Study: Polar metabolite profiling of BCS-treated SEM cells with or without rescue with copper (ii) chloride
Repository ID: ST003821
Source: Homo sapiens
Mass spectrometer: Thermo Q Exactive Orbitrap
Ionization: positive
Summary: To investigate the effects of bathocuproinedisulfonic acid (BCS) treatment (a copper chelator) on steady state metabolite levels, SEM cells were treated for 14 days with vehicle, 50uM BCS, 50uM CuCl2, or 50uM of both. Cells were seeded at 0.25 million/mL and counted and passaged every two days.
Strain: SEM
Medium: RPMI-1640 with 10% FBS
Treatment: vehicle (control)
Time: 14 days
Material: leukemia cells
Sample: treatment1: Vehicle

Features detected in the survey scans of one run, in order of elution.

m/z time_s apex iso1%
714.889 845 1.1e5 -
988.642 845 6.0e4 -
714.639 847 1.1e5 -
779.604 850 5.9e4 -
714.554 854 9.9e4 -
171.102 858 6.8e4 -
779.695 858 5.6e4 -
391.959 861 1.2e5 -
70.065 862 1.7e5 -
187.097 862 6.2e4 -
196.126 864 5.6e4 -
130.097 865 5.6e5 8
154.044 865 1.9e5 -
714.471 865 8.3e4 -
617.817 865 7.9e4 -
89.079 865 6.2e4 -
126.055 865 6.2e4 -
279.179 865 5.8e4 -
175.112 867 4.7e5 -
185.118 867 2.3e5 -
175.106 867 1.1e5 -
175.129 868 1.8e5 -
252.997 868 1.1e5 -
710.359 868 8.5e4 -
293.195 868 8.0e4 -
130.097 870 6.7e5 7
175.111 870 5.4e5 -
175.125 870 3.9e5 -
116.071 870 2.9e5 -
138.105 870 2.4e5 -
253.096 870 1.7e5 -
175.131 870 1.1e5 -
179.091 870 1.1e5 -
254.092 870 7.3e4 -
175.148 870 6.8e4 -
184.130 871 4.7e5 -
185.119 871 2.6e5 -
229.091 871 1.3e5 -
75.075 871 1.3e5 -
238.115 871 9.6e4 -
